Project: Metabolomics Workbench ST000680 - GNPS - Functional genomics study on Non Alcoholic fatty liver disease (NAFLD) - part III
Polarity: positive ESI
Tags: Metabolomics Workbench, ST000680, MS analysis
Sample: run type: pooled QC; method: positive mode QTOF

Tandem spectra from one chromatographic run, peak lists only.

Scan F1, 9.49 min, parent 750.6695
88.1132 (100), 451.3803 (11), 453.3973 (7), 477.3820 (21), 479.3985 (7), 493.4141 (8), 549.4852 (59), 577.5156 (11)

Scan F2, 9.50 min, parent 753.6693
59.0620 (5), 88.1121 (2), 89.1176 (1), 370.3510 (1), 453.3931 (1), 471.4081 (1), 475.3911 (1), 709.5330 (2), 718.7152 (1), 753.6614 (100)

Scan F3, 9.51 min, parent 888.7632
573.4884 (3), 575.5005 (24), 577.5146 (11), 589.4788 (13), 591.4967 (10), 601.5153 (4), 615.4933 (22), 853.7259 (7), 871.7343 (27), 888.7555 (100)

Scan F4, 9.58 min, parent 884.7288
573.4871 (56), 575.4985 (100), 577.5154 (7), 599.5007 (12), 600.5061 (11), 601.5157 (7), 611.4703 (5), 625.5184 (8), 849.7031 (5), 867.6995 (35)

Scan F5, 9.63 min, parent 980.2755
221.0829 (4), 281.0500 (8), 295.1027 (1), 341.0168 (4), 355.0689 (9), 415.0348 (2), 429.0869 (13), 503.1049 (11), 963.2462 (2), 980.2729 (100)

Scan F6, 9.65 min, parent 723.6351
59.0634 (2), 495.2751 (1), 551.3116 (1), 551.3264 (1), 607.3926 (3), 663.4514 (23), 664.4540 (1), 706.5106 (2), 706.7218 (1), 723.6262 (100)

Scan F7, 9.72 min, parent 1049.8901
184.0720 (10), 767.6048 (1), 767.6656 (1), 769.6513 (3), 771.6241 (1), 771.6540 (1), 793.6472 (1), 897.6835 (1), 1046.4509 (1), 1049.8915 (100)

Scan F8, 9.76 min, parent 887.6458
575.5007 (57), 576.5045 (100), 577.5157 (17), 578.5194 (35), 604.5410 (2), 613.4771 (3), 614.4831 (5), 852.7010 (2), 870.7222 (43), 887.6462 (16)

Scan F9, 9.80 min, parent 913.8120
600.5013 (3), 601.5165 (52), 602.5220 (100), 603.5319 (13), 604.5351 (25), 613.4789 (2), 614.4872 (5), 616.5079 (4), 878.7461 (3), 896.7411 (39)

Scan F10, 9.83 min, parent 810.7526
88.1138 (17), 184.0733 (63), 551.5070 (7), 579.5201 (9), 579.5427 (14), 582.4346 (5), 751.4936 (6), 775.6129 (8), 793.5180 (11), 810.7579 (100)

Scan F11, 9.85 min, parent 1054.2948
221.0841 (5), 281.0508 (8), 341.0185 (3), 355.0689 (18), 415.0356 (2), 429.0878 (11), 503.1065 (9), 577.1216 (3), 1037.2646 (5), 1054.2919 (100)

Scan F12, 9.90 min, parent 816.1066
577.5348 (100), 779.8027 (35), 799.6420 (35), 813.1388 (47)

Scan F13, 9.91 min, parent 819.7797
519.4386 (36), 520.4419 (61), 521.4537 (63), 522.4567 (100), 546.4577 (48), 548.4730 (42), 574.4882 (50), 576.5042 (35), 602.5197 (72), 802.6956 (32)

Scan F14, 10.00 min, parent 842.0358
88.1125 (50), 553.5184 (100), 578.5212 (13), 582.5475 (13)

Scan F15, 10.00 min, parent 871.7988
572.4744 (26), 573.4853 (66), 574.4882 (90), 575.5005 (47), 576.5037 (69), 597.4859 (37), 598.4888 (66), 599.5009 (36), 600.5037 (65), 854.7264 (100)

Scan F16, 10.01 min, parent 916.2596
88.1142 (7), 602.5144 (9), 603.5248 (56), 604.5350 (100), 605.5407 (21), 616.4998 (7), 898.7263 (8), 898.7646 (18), 899.7792 (6), 916.2551 (23)

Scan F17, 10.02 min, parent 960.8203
600.5038 (3), 665.4521 (2), 875.7042 (100), 876.7119 (3), 878.7214 (9), 900.6851 (5), 902.7253 (70), 916.6887 (5), 925.8094 (6), 943.8124 (9)

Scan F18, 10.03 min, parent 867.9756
88.1125 (60), 523.4630 (60), 563.7857 (55), 564.8212 (44), 565.8117 (37), 575.5167 (44), 579.5195 (85), 580.5182 (100), 580.5411 (37), 594.5134 (56)

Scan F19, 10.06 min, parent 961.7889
59.0635 (4), 876.7109 (11), 901.7247 (15), 903.7280 (9), 926.7877 (1), 944.8032 (1), 961.7946 (100)

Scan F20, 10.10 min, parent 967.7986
88.1130 (100), 89.0713 (7), 89.1164 (10), 656.5560 (6), 825.6996 (11), 901.7117 (22), 901.7488 (6), 925.7141 (11), 950.7825 (9), 950.8119 (7)

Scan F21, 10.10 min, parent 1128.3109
221.0829 (3), 281.0506 (4), 295.1006 (1), 341.0189 (2), 355.0687 (10), 429.0862 (12), 503.1010 (4), 1111.2777 (2), 1111.3103 (1), 1128.3123 (100)

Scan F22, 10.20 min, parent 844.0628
535.4588 (33), 547.4692 (100)

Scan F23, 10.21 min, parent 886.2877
264.2697 (4), 563.4974 (8), 564.5054 (12), 581.8346 (44), 582.8359 (4), 600.5061 (4), 613.8945 (22), 867.8358 (19), 868.7596 (4), 886.2915 (100)

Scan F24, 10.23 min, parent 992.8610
88.1127 (10), 355.0658 (1), 371.0984 (1), 373.1077 (1), 603.5244 (2), 957.8196 (1), 957.8633 (1), 975.7191 (1), 992.8549 (100)

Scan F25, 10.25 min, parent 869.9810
88.1152 (10), 236.2406 (9), 573.4760 (25), 575.5078 (100), 577.5153 (15), 588.5988 (17), 589.5009 (11), 601.5179 (11), 603.5309 (11), 855.7301 (9)

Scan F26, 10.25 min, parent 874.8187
574.4903 (41), 575.4982 (67), 576.5061 (83), 577.5104 (100), 578.5211 (49), 579.5252 (49), 599.5026 (22), 600.5064 (73), 601.5097 (96), 857.7492 (80)

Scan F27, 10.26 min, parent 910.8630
577.5182 (20), 589.5184 (100), 611.5012 (29), 612.6094 (15), 613.5180 (19), 623.5045 (21), 625.5186 (15), 637.5134 (16), 892.8447 (93), 893.7549 (51)

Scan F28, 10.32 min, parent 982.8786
102.1275 (13), 281.0518 (1), 357.0641 (1), 429.0909 (1), 796.7262 (1), 848.7867 (1), 982.8699 (100)

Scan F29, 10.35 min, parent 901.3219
577.5132 (38), 578.5200 (92), 579.5215 (95), 600.5049 (30), 601.5115 (100), 602.5212 (42), 603.5247 (66), 626.5244 (27), 627.5250 (38), 883.7675 (44)

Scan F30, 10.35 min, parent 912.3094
599.5055 (18), 607.8450 (25), 608.8595 (17), 611.8849 (15), 612.8678 (14), 613.5262 (15), 615.5350 (40), 854.7074 (16), 895.7769 (26), 912.3106 (100)

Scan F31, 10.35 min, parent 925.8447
577.5180 (34), 578.5218 (55), 603.5344 (49), 604.5369 (85), 625.5178 (47), 626.5214 (92), 628.5364 (24), 651.5334 (33), 652.5373 (72), 908.7778 (100)

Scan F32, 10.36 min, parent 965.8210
59.0629 (3), 853.7306 (1), 880.7113 (2), 880.7443 (11), 929.7592 (4), 929.7914 (1), 930.7988 (1), 947.8481 (1), 962.7163 (1), 965.8245 (100)

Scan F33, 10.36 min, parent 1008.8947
102.1291 (20), 575.5116 (6), 602.5197 (1), 991.7299 (3), 1008.8886 (100)

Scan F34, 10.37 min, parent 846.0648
265.2679 (57), 547.4895 (61), 551.5027 (20), 575.4880 (62), 827.8784 (25), 828.7192 (25), 828.7741 (100), 828.8310 (50)

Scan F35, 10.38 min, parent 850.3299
549.4860 (18), 550.4899 (36), 551.5001 (31), 552.5051 (49), 553.5082 (11), 575.5021 (44), 576.5062 (100), 577.5108 (34), 578.5203 (22), 604.5370 (11)

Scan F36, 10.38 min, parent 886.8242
563.5020 (11), 565.5202 (16), 587.5002 (44), 589.5184 (67), 591.5304 (30), 599.4973 (47), 601.5157 (26), 613.5220 (16), 868.8431 (100), 869.7625 (37)

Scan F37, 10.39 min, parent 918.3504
612.8846 (24), 613.8898 (100), 614.8970 (25), 915.4103 (2), 918.3485 (92)

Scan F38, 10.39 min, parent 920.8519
88.1128 (9), 89.1162 (2), 603.5352 (3), 612.8904 (4), 613.8887 (25), 614.8940 (71), 615.8978 (85), 616.9013 (15), 918.3469 (3), 920.8521 (100)

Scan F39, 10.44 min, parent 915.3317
609.8646 (5), 610.8713 (43), 611.8776 (46), 612.8839 (28), 613.8900 (11), 614.8923 (2), 915.3311 (100)

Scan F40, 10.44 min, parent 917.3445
611.8779 (11), 612.8835 (83), 613.8906 (57), 614.8939 (7), 917.3423 (100)

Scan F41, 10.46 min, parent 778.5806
74.0959 (1), 116.1440 (30), 209.0031 (2), 221.0413 (3), 473.3343 (9), 743.6170 (15), 743.6720 (1), 760.7915 (2), 761.7806 (4), 778.5898 (100)

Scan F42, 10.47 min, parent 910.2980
605.8437 (3), 606.8300 (3), 606.8530 (8), 607.8514 (13), 608.8507 (11), 609.8690 (9), 610.8672 (5), 611.8959 (6), 905.7560 (22), 910.2972 (100)

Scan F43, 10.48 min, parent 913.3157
591.5355 (11), 608.8610 (18), 609.8618 (19), 610.8727 (20), 611.8766 (12), 612.8858 (7), 614.6238 (5), 894.8604 (21), 895.8669 (4), 913.3195 (100)

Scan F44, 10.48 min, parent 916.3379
610.8735 (4), 611.8763 (40), 612.8815 (36), 613.8878 (14), 614.8963 (2), 916.3360 (100)

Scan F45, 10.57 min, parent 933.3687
74.0978 (50), 339.2788 (14), 578.5132 (12), 611.8868 (25), 613.8895 (22), 628.9172 (62), 650.5087 (13), 914.8619 (8), 931.7739 (100), 931.8126 (38)

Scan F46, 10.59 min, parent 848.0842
548.4618 (22), 548.5326 (25), 549.4965 (54), 550.4959 (100), 573.4885 (39), 574.5046 (33), 575.4983 (81), 576.5226 (26), 577.5280 (38), 830.8568 (59)

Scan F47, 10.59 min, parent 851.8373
549.4885 (4), 550.4913 (8), 551.5034 (36), 552.5065 (61), 577.5192 (55), 578.5220 (100), 579.5312 (2), 580.5352 (4), 606.5530 (5), 834.7582 (3)

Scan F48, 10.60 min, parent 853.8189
551.5021 (12), 552.5076 (37), 553.5074 (52), 554.5114 (36), 577.5168 (12), 578.5171 (63), 579.5240 (100), 580.5282 (86), 581.5391 (5), 608.5604 (5)

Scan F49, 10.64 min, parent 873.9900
574.4831 (24), 575.4965 (47), 575.5227 (25), 576.5092 (100), 578.5186 (22), 599.5042 (26), 600.5068 (82), 601.5145 (30), 856.7371 (31), 856.7720 (20)

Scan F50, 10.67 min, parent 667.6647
135.1167 (2), 147.1162 (4), 161.1318 (4), 175.1475 (2), 243.2096 (3), 244.2126 (2), 369.3503 (79), 370.3538 (100)

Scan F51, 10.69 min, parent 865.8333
563.5004 (15), 564.5038 (28), 565.5155 (50), 566.5195 (90), 577.5179 (38), 578.5199 (78), 580.5380 (11), 591.5321 (44), 592.5356 (100), 606.5515 (20)

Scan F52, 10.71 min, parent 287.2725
119.0871 (9), 123.1105 (65), 135.1182 (34), 147.1141 (51), 175.1524 (44), 226.9961 (63), 252.2057 (100), 270.2097 (41)

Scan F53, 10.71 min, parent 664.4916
369.3499 (100), 440.1995 (5), 495.2818 (7), 496.2553 (24), 496.2778 (13), 551.3113 (6), 552.3210 (20), 608.3907 (28), 629.5258 (10), 647.6655 (10)

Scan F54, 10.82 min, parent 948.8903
59.0636 (1), 88.1127 (11), 579.5292 (1), 580.5484 (1), 603.5396 (1), 606.5417 (2), 948.8867 (100)

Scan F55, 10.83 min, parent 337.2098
59.0633 (100), 279.0835 (13)

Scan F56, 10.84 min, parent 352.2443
74.0989 (100), 149.0183 (2)

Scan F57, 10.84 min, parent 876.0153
575.5047 (38), 576.5025 (99), 577.5184 (40), 578.5212 (72), 601.5130 (34), 602.5183 (100), 603.5251 (13), 604.5130 (5), 604.5431 (10), 858.7624 (14)

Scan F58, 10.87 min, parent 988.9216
88.1148 (2), 102.1287 (11), 871.7756 (3), 872.7953 (4), 954.0190 (2), 970.9225 (2), 971.7189 (7), 971.8312 (6), 971.9808 (2), 988.9136 (100)

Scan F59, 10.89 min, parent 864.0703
563.5338 (44), 564.5381 (100), 576.5117 (2), 577.5141 (17), 578.5236 (23), 580.5308 (2), 589.5566 (47), 590.5536 (95), 604.5378 (7), 846.7942 (25)

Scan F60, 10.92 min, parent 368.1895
88.1140 (100), 89.1169 (100), 102.1303 (13), 161.1338 (16), 203.1782 (12), 215.1790 (18), 247.2379 (7), 259.2354 (40), 368.1903 (16)
